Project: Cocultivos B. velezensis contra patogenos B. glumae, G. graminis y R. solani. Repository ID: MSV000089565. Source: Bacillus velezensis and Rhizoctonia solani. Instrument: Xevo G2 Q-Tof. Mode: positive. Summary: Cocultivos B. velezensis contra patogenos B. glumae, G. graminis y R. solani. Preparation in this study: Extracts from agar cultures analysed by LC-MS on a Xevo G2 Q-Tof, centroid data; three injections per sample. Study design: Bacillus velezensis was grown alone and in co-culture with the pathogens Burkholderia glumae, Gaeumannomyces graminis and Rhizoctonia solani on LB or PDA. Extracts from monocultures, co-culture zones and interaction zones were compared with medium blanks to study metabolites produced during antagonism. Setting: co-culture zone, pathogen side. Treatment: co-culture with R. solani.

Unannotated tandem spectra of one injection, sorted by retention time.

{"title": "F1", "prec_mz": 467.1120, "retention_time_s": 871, "peakList": [[59.9852,9.7],[73.0486,8.6],[77.0428,9.0],[93.0725,10.9],[116.0511,13.1],[184.1250,8.6],[189.0156,8.2],[200.1329,8.2],[203.1226,9.0],[230.2311,12.7],[260.0432,8.6],[276.1488,12.4],[298.3150,28.5],[299.3218,10.9],[351.7487,12.7],[352.3998,9.0],[355.0632,9.0],[385.1770,8.2],[385.1942,11.2],[387.2127,9.0],[419.4332,10.5],[422.2622,8.6],[467.1089,100.0]]}

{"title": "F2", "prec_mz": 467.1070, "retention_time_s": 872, "peakList": [[85.1090,15.2],[91.0589,32.0],[95.0866,12.9],[118.0748,36.0],[187.0412,13.5],[225.0465,12.4],[227.0123,21.9],[228.0873,12.4],[230.1958,12.4],[274.0638,12.4],[287.8816,12.9],[296.0095,14.0],[298.2784,24.2],[298.3023,48.9],[298.3325,12.4],[299.3275,14.0],[305.2279,18.0],[312.1646,13.5],[339.0194,14.0],[349.0213,12.4],[385.1859,36.5],[386.1857,12.9],[396.2899,12.4],[467.1068,100.0]]}

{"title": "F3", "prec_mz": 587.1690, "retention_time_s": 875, "peakList": [[89.0423,1.2],[107.0865,0.7],[110.1110,0.7],[118.0789,0.7],[172.0351,1.5],[199.0971,0.7],[209.0755,1.7],[209.1127,0.7],[211.0181,1.0],[227.9544,0.7],[239.0784,2.7],[324.6629,1.9],[354.6833,0.7],[375.2129,3.4],[380.4395,0.9],[386.1891,1.8],[403.0342,0.7],[421.1494,0.8],[451.7229,0.8],[516.2719,0.7],[534.8077,1.0],[537.2686,0.8],[538.5881,0.7],[567.3199,1.4],[585.4536,1.0],[585.4760,0.8],[585.5781,1.4],[587.1715,100.0]]}

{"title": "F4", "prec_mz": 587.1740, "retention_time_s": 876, "peakList": [[124.1181,0.8],[159.1054,1.6],[183.0349,1.2],[199.1116,1.0],[209.0818,1.0],[226.0834,0.9],[237.0904,2.3],[237.1558,0.8],[238.0779,1.8],[239.0793,1.3],[239.0967,3.0],[240.0779,3.0],[240.0996,1.8],[267.1247,0.9],[272.0867,1.0],[341.1542,1.0],[371.0900,1.1],[375.1657,0.8],[375.2139,6.2],[385.1768,0.9],[388.1693,1.4],[419.1676,0.9],[422.2008,1.3],[425.2974,1.0],[525.3419,1.3],[544.4885,1.5],[575.9474,2.1],[587.1708,100.0]]}

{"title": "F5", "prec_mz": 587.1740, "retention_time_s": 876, "peakList": [[95.0898,1.1],[99.0826,1.1],[110.0630,1.2],[121.0687,1.3],[171.0208,4.8],[189.8335,1.1],[199.1089,1.6],[201.0743,1.8],[239.0826,3.6],[240.0873,2.5],[254.1280,1.1],[257.0675,1.3],[263.2028,1.4],[269.2617,1.3],[308.2913,1.3],[313.0991,1.7],[326.9794,1.5],[357.1991,2.0],[365.9344,1.1],[375.2177,3.3],[386.1849,1.9],[387.2220,2.4],[421.1959,2.5],[424.8750,1.6],[427.2188,1.5],[484.3636,1.3],[585.4734,3.0],[587.1761,100.0]]}

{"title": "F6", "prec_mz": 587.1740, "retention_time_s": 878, "peakList": [[93.0725,5.7],[97.0966,5.5],[132.9907,4.8],[158.0303,5.1],[212.0369,8.9],[237.0728,5.3],[238.0858,5.1],[239.8719,4.8],[240.0656,4.8],[261.1020,7.3],[265.0810,9.7],[281.0504,5.1],[291.1107,4.8],[302.2853,10.5],[308.3073,11.1],[327.1307,7.1],[334.7883,5.9],[374.3625,4.8],[375.2217,20.7],[376.2204,6.3],[376.8098,7.7],[387.2318,10.3],[392.3863,6.7],[409.2738,5.0],[421.2071,5.3],[519.1146,4.8],[545.4863,7.1],[587.1765,100.0]]}

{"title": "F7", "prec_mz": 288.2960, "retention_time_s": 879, "peakList": [[57.0802,3.0],[70.0690,40.8],[71.0898,6.2],[72.0735,3.0],[88.0790,100.0],[106.0893,50.6],[107.0634,3.1],[119.9740,4.6],[121.9230,4.2],[134.9887,3.0],[151.1272,4.5],[159.0763,4.1],[178.9660,3.0],[227.2554,6.1],[239.9733,4.5],[248.9972,3.1],[268.9863,3.5],[269.2655,3.1],[270.2967,3.3],[272.1110,3.9],[282.7648,16.1],[288.2995,38.6]]}

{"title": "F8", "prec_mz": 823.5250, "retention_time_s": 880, "peakList": [[308.0692,1.8],[325.1019,1.9],[420.1975,2.6],[437.2255,2.9],[487.1420,24.3],[488.1458,3.5],[532.3248,2.2],[549.3511,1.7],[599.2692,36.9],[600.2756,9.3],[711.3955,58.0],[712.3987,22.8],[713.3989,2.6],[823.5198,100.0]]}

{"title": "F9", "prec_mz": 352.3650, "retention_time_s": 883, "peakList": [[73.0514,0.7],[84.0834,0.6],[85.1055,0.8],[86.1001,23.4],[87.1038,1.8],[140.1127,0.8],[142.1276,2.7],[154.1272,0.5],[156.1450,1.7],[170.9840,0.6],[212.1963,0.8],[222.1037,0.5],[270.0657,0.8],[352.3636,100.0]]}

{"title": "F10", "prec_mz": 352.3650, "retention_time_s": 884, "peakList": [[69.0720,0.6],[84.0842,1.4],[86.1000,23.3],[87.1048,0.9],[91.0545,0.7],[140.1100,2.4],[142.1246,0.6],[156.1447,1.8],[238.2245,0.7],[352.3633,100.0]]}

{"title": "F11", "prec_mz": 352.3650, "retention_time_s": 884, "peakList": [[84.0842,0.9],[86.1000,22.5],[87.1035,1.2],[95.0910,1.3],[129.9623,0.7],[140.1139,1.3],[142.1267,1.1],[156.1410,0.8],[170.1536,0.6],[184.1815,0.5],[190.0091,0.6],[198.1864,0.7],[244.0614,0.9],[251.8397,0.5],[352.3638,100.0]]}

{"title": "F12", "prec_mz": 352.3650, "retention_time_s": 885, "peakList": [[69.0721,0.6],[84.0835,1.3],[86.0996,27.6],[87.1015,2.6],[140.1107,2.8],[142.1313,1.1],[156.1432,2.3],[157.1410,1.1],[352.3637,100.0]]}

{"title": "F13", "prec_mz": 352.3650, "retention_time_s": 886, "peakList": [[69.0756,1.2],[84.0849,1.9],[86.0992,28.4],[87.1030,1.9],[100.0789,1.1],[101.0473,1.0],[140.1101,1.5],[140.1240,0.8],[142.1260,0.8],[151.8661,0.7],[156.1404,3.5],[158.1526,0.8],[213.0101,0.7],[270.0861,0.8],[271.0782,0.8],[352.3636,100.0]]}

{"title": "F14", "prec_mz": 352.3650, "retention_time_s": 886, "peakList": [[61.0054,0.5],[84.0840,0.6],[86.1005,22.1],[87.1007,1.4],[110.1038,0.7],[138.0314,0.5],[142.1281,2.5],[151.8683,0.6],[154.1309,1.0],[156.1407,1.4],[170.1616,1.7],[170.9843,1.8],[188.0119,0.5],[229.0451,0.5],[238.1471,0.6],[254.9220,1.2],[270.9814,0.5],[271.0911,0.5],[311.0973,0.7],[333.6869,0.8],[352.3631,100.0]]}

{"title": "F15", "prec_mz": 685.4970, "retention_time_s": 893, "peakList": [[111.0413,0.6],[199.0947,0.6],[306.2984,0.6],[335.2969,0.5],[423.3470,0.7],[467.3750,0.6],[495.4172,1.6],[496.4227,0.5],[539.4352,10.8],[540.4395,3.1],[541.4476,3.0],[542.4543,0.5],[557.4458,26.0],[558.4518,6.5],[559.4497,2.1],[585.4404,2.1],[586.4641,0.6],[685.4954,100.0]]}

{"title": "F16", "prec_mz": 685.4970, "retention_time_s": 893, "peakList": [[179.1514,1.0],[199.0988,0.7],[271.1562,0.8],[291.2688,0.7],[407.3544,1.3],[451.3874,0.7],[513.4169,0.7],[539.4329,10.9],[540.4376,3.1],[541.4523,2.2],[557.4452,29.1],[558.4487,5.8],[559.4409,0.7],[585.4395,2.0],[586.4356,0.6],[685.4950,100.0]]}

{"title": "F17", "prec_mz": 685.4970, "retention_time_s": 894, "peakList": [[125.0583,0.7],[126.0678,0.7],[170.0946,0.6],[363.3178,0.7],[408.3599,0.6],[423.3520,0.7],[467.3857,0.6],[495.4041,1.5],[512.3947,1.0],[539.4375,10.2],[540.4326,4.1],[541.4485,2.5],[557.4484,27.2],[558.4512,7.5],[559.4576,1.7],[585.4479,2.9],[685.4948,100.0]]}

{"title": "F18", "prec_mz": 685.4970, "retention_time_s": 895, "peakList": [[111.0448,0.6],[139.0743,0.9],[170.0941,0.5],[199.1051,0.9],[285.2076,0.5],[287.1516,1.0],[319.2902,0.7],[365.3311,0.7],[407.3536,1.1],[419.2512,1.4],[423.3457,0.6],[451.3892,0.8],[495.2704,0.6],[495.4077,1.1],[496.3842,0.6],[539.4355,9.0],[540.4343,3.5],[541.4437,2.7],[542.4409,0.9],[557.4483,23.6],[558.4501,5.4],[582.3522,0.7],[585.4391,2.4],[586.4335,0.6],[587.0148,0.7],[685.4962,100.0]]}

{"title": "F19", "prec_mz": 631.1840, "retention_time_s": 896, "peakList": [[119.0815,6.4],[164.1101,5.3],[172.0042,4.6],[185.1157,6.9],[190.0280,21.5],[223.0559,4.7],[244.2704,4.9],[252.1598,5.1],[264.2721,12.0],[266.1066,4.7],[266.1706,17.5],[267.0917,4.7],[271.9814,7.1],[292.3000,4.6],[307.2713,4.6],[318.1285,5.3],[374.1684,4.9],[375.2354,5.1],[437.0856,5.7],[442.2539,15.1],[452.3202,5.1],[467.3628,5.1],[534.2688,16.4],[541.2106,4.9],[551.0845,4.6],[599.4255,4.6],[624.9238,4.7],[631.1827,100.0]]}

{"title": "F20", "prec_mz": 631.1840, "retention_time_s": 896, "peakList": [[200.0743,5.5],[210.2194,5.2],[219.1876,5.7],[253.1182,5.2],[265.1113,5.5],[265.2797,7.5],[280.1037,13.4],[283.0587,5.2],[299.1525,20.0],[306.9857,9.8],[333.1610,5.7],[335.1712,5.2],[345.2435,5.5],[353.2252,5.2],[363.1354,5.2],[388.2997,5.7],[442.2757,5.5],[473.3239,12.0],[476.2236,12.3],[487.3382,5.7],[518.2578,5.7],[519.3770,6.6],[538.3682,5.7],[541.3664,5.9],[559.3558,5.2],[567.2793,11.1],[590.4305,5.2],[631.1852,100.0]]}

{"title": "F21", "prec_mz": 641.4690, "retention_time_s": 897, "peakList": [[224.0542,2.8],[225.0583,1.0],[277.0876,1.6],[278.1005,2.4],[291.2672,2.2],[332.1483,2.2],[412.2112,1.2],[427.2226,14.6],[428.2353,7.4],[429.2185,8.3],[429.2634,1.4],[430.2338,1.9],[439.2243,21.3],[440.2332,8.5],[441.2246,9.5],[442.2419,1.3],[451.3869,2.1],[473.2135,19.6],[474.2169,9.0],[475.2113,11.7],[476.2220,2.2],[495.4093,9.6],[496.4189,2.1],[513.4200,32.9],[514.4241,7.4],[515.4250,1.8],[541.4177,5.1],[641.4688,100.0]]}

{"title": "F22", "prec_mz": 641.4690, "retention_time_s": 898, "peakList": [[111.0434,1.3],[223.0453,2.0],[224.0568,2.1],[278.1069,1.6],[291.2762,1.8],[332.1432,2.0],[385.1752,2.7],[412.2086,1.7],[427.2239,13.2],[428.2345,8.7],[429.2328,4.9],[430.2160,1.4],[430.2462,2.7],[439.2217,24.0],[440.2341,13.4],[441.2225,8.8],[451.3809,3.1],[473.2119,22.2],[474.2212,5.7],[475.2101,6.3],[486.8287,1.4],[495.4112,7.0],[496.4175,1.4],[497.4307,2.5],[513.4199,36.5],[514.4210,6.8],[541.4197,2.6],[641.4690,100.0]]}

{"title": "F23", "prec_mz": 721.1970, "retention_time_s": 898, "peakList": [[281.0516,0.8],[348.2095,0.7],[721.1957,100.0]]}

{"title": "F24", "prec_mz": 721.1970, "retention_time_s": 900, "peakList": [[254.0578,0.6],[296.1972,2.1],[475.3038,0.6],[707.3937,0.6],[721.1940,100.0]]}

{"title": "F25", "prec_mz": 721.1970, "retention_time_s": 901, "peakList": [[109.1046,0.8],[149.0727,0.9],[204.9823,0.7],[225.0640,0.7],[239.0685,0.8],[267.0067,0.8],[281.1115,2.5],[289.1996,0.7],[290.2126,0.8],[317.1053,0.6],[328.9945,0.6],[345.0328,0.6],[398.1887,0.7],[415.3349,0.7],[440.2492,0.8],[533.3748,0.7],[565.3705,1.3],[600.3665,0.8],[627.3704,1.6],[628.3028,0.8],[628.8652,1.9],[631.2966,0.7],[636.3619,0.7],[643.8536,0.7],[644.8677,1.6],[649.3981,0.7],[656.2920,0.8],[721.1938,100.0]]}

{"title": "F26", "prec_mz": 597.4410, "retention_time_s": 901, "peakList": [[99.0413,0.8],[113.0492,0.7],[124.0917,1.0],[291.2721,2.6],[306.2946,1.8],[319.3075,0.8],[335.2906,2.2],[360.3179,0.8],[407.3560,2.4],[408.3607,1.3],[423.3487,2.3],[451.3885,3.6],[452.3863,0.9],[453.4019,1.2],[469.3924,33.7],[469.4937,1.3],[470.3780,1.6],[470.3919,3.3],[470.4107,2.3],[497.3870,6.3],[498.3880,2.0],[499.3824,0.9],[556.4271,0.7],[597.4430,100.0]]}

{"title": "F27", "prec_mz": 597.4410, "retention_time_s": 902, "peakList": [[111.0445,1.3],[112.1009,0.9],[126.0660,1.1],[237.1921,1.8],[291.2706,2.1],[306.2928,1.2],[319.3063,1.3],[335.2966,0.9],[364.3419,1.0],[407.3616,3.1],[423.3598,2.5],[424.3584,0.8],[451.3828,6.1],[452.3805,1.4],[453.3917,2.6],[453.4628,0.8],[454.4127,1.0],[469.3931,38.5],[470.3941,7.5],[471.4086,1.8],[497.3923,5.8],[498.3625,0.9],[498.3925,2.1],[597.4422,100.0]]}

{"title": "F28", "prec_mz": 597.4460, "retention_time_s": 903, "peakList": [[111.0438,0.7],[169.0502,0.8],[199.1047,0.9],[200.1067,0.8],[213.1134,0.8],[282.0554,0.7],[291.2798,0.9],[293.2696,1.0],[306.3006,1.7],[319.3000,1.6],[325.2451,0.8],[336.2994,0.7],[366.1377,1.0],[407.3570,2.4],[414.2368,1.5],[423.3510,2.0],[431.1230,1.6],[451.3815,4.0],[452.3867,1.5],[453.4059,3.5],[454.4149,1.2],[469.3912,34.9],[470.3995,8.0],[497.3813,8.7],[497.4303,0.8],[498.3995,3.0],[556.3231,1.2],[597.4423,100.0]]}

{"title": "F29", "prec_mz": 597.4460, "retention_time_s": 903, "peakList": [[125.0595,1.7],[156.0713,2.5],[209.1655,2.0],[265.2205,1.4],[284.0661,1.4],[291.2740,1.7],[306.2954,4.2],[319.1621,1.6],[319.3110,3.4],[362.1930,2.5],[383.1661,1.9],[387.2454,2.1],[407.3569,2.5],[415.1844,1.3],[423.3513,4.8],[429.8848,1.5],[451.3919,6.6],[452.3847,1.5],[453.3852,2.0],[454.4025,3.8],[469.3950,39.2],[470.3913,12.3],[497.3810,18.2],[498.4034,3.0],[499.3889,3.1],[556.4413,1.8],[595.9282,1.4],[597.4427,100.0]]}

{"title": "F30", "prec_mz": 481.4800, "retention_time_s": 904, "peakList": [[88.0789,25.5],[240.2375,100.0],[241.2429,14.6],[242.2526,29.7],[243.2592,3.5],[253.2343,2.3]]}

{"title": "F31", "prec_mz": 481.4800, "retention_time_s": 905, "peakList": [[88.0795,33.9],[240.2377,100.0],[241.2411,13.2],[242.2514,28.1],[243.2578,5.1]]}

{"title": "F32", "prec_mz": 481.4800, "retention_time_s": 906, "peakList": [[88.0778,28.7],[240.2366,100.0],[241.2418,10.8],[242.2518,29.0],[243.2393,3.4],[243.2531,2.4],[252.2339,3.8]]}

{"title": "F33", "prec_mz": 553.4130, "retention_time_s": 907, "peakList": [[97.0255,1.7],[105.0718,2.5],[111.0428,2.2],[141.0069,2.3],[147.1164,1.9],[161.0205,1.8],[161.1345,2.2],[183.1297,3.0],[221.1871,1.8],[291.2703,6.3],[320.3299,5.3],[336.1636,3.1],[364.3162,2.7],[379.3261,4.2],[381.3241,2.0],[382.8764,1.9],[385.2073,1.8],[407.3487,2.3],[408.3650,1.9],[425.3646,40.5],[425.8025,1.8],[426.3702,6.9],[453.3594,13.6],[454.3386,2.5],[454.3606,3.3],[477.6969,1.8],[481.3571,2.2],[553.4199,100.0]]}

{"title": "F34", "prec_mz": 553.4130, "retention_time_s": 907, "peakList": [[71.0871,2.1],[96.0508,2.5],[152.0770,2.1],[162.1477,2.0],[179.1350,3.8],[198.2383,2.1],[211.0429,3.2],[225.1522,1.8],[239.1717,2.1],[247.1168,1.8],[265.1701,2.0],[279.1126,1.9],[291.2737,9.1],[320.3085,2.0],[334.1648,5.3],[363.3217,3.1],[367.1295,3.6],[380.3316,2.6],[407.3510,3.6],[409.3712,4.8],[425.3673,41.5],[426.3418,3.6],[427.3927,2.0],[453.3548,8.5],[454.3738,4.7],[504.1437,2.0],[551.6378,5.3],[553.4174,100.0]]}

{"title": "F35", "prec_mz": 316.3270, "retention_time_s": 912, "peakList": [[67.0572,4.3],[68.0488,4.3],[70.0676,18.3],[71.0890,5.3],[77.0466,6.8],[84.9491,4.7],[85.1061,4.5],[86.0655,13.1],[88.0800,100.0],[91.0562,5.3],[102.0945,9.6],[106.0873,42.7],[119.0893,4.7],[131.0906,4.9],[132.0772,4.5],[149.1035,4.9],[207.8888,5.5],[237.1151,5.8],[274.3029,4.3],[298.3134,4.5],[316.3309,38.0]]}

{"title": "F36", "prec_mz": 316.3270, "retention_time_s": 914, "peakList": [[72.0814,6.0],[85.1005,34.3],[88.0789,100.0],[102.0907,4.9],[104.0781,6.2],[106.0884,45.6],[107.0992,7.1],[135.1083,5.1],[144.8798,5.8],[168.1551,25.5],[174.1210,5.1],[175.1445,20.1],[238.1254,5.1],[243.1257,6.2],[246.1162,6.6],[298.3141,21.4],[316.3259,52.4]]}

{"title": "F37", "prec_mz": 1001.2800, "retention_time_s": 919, "peakList": [[269.0096,0.6],[281.0525,0.6],[344.0159,0.6],[357.0757,0.8],[402.9961,0.6],[831.4467,1.0],[1001.2780,100.0]]}

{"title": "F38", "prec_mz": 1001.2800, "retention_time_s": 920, "peakList": [[329.2229,0.6],[693.4757,1.8],[945.2557,0.5],[999.7504,0.7],[1001.2756,100.0]]}

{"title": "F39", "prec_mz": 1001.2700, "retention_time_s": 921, "peakList": [[281.0560,0.6],[347.2222,0.5],[693.4835,0.9],[747.3156,0.5],[1001.2772,100.0]]}

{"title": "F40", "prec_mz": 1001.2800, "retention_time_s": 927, "peakList": [[229.0368,0.5],[693.4743,0.7],[1001.2778,100.0]]}

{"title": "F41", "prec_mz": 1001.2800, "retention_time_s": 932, "peakList": [[355.0778,0.6],[357.0692,0.6],[1001.2781,100.0]]}

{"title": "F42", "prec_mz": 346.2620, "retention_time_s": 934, "peakList": [[106.0699,1.0],[109.0124,7.1],[117.0592,1.2],[136.0253,2.5],[138.9986,1.0],[148.0254,3.4],[149.0334,41.8],[150.0387,7.7],[151.0258,1.0],[151.0475,1.1],[162.0406,25.5],[163.0468,1.6],[164.0359,1.0],[176.0557,1.8],[247.1280,1.2],[346.2619,100.0]]}

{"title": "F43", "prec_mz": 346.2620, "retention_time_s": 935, "peakList": [[109.0144,4.1],[117.0618,1.5],[118.0593,0.9],[136.0248,2.7],[137.0295,0.8],[148.0252,1.8],[149.0332,36.1],[150.0393,7.7],[151.0301,1.4],[162.0407,23.8],[163.0466,3.3],[164.0352,0.8],[164.0570,0.8],[176.0555,1.8],[190.0694,1.0],[218.1080,0.9],[246.1352,0.8],[268.0761,0.7],[346.2623,100.0]]}

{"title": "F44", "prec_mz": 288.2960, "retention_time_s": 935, "peakList": [[68.0516,11.9],[70.0666,19.0],[77.0399,5.7],[79.0537,4.1],[85.0919,5.6],[85.1101,5.0],[88.0787,100.0],[89.0830,9.2],[100.0801,2.7],[102.0946,6.7],[106.0661,2.9],[106.0895,95.8],[107.0894,4.1],[132.9826,3.2],[136.9813,3.0],[141.0481,4.9],[174.1008,3.9],[179.2077,4.9],[193.1800,3.1],[226.2610,6.9],[230.1040,2.9],[235.8042,6.0],[235.8497,2.9],[250.9947,2.9],[254.9257,3.1],[270.2909,10.1],[275.0681,3.5],[288.2927,41.7]]}

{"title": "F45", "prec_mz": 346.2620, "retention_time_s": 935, "peakList": [[109.0130,2.6],[117.0581,0.9],[136.0252,3.2],[148.0251,2.9],[149.0334,41.7],[150.0403,7.6],[151.0312,1.4],[162.0413,25.2],[163.0438,4.2],[164.0384,1.5],[176.0578,1.5],[210.0133,0.9],[260.1520,0.9],[346.2628,100.0]]}

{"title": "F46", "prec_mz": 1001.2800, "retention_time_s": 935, "peakList": [[999.7558,0.6],[1001.2788,100.0]]}

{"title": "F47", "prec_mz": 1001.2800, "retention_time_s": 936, "peakList": [[999.7649,1.1],[1001.2770,100.0]]}

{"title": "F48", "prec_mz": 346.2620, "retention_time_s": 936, "peakList": [[104.0565,1.0],[108.0085,0.9],[109.0157,4.0],[117.0591,1.7],[121.0131,1.3],[136.0278,2.8],[148.0259,3.4],[149.0327,43.4],[150.0390,9.8],[151.0233,1.2],[151.0439,1.2],[162.0403,22.1],[163.0452,4.5],[176.0600,1.1],[186.9947,1.2],[190.0829,1.0],[204.0890,2.4],[210.0119,1.3],[211.0047,1.5],[246.1350,1.1],[268.0691,1.9],[340.1061,2.5],[346.2616,100.0]]}

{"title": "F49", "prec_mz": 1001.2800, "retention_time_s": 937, "peakList": [[75.0484,0.8],[341.0231,0.6],[355.0816,0.5],[356.0760,0.6],[1001.2776,100.0]]}

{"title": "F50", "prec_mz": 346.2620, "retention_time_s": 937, "peakList": [[104.0504,0.9],[108.0057,0.9],[109.0144,1.8],[110.0198,1.1],[117.0587,1.1],[136.0267,4.0],[148.0229,3.3],[149.0334,46.0],[150.0419,6.8],[151.0257,1.4],[152.0358,0.9],[162.0414,16.3],[163.0393,3.8],[210.0149,1.0],[254.1452,1.6],[346.2622,100.0]]}

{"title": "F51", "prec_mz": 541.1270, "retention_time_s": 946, "peakList": [[541.1292,100.0],[541.1950,1.0]]}
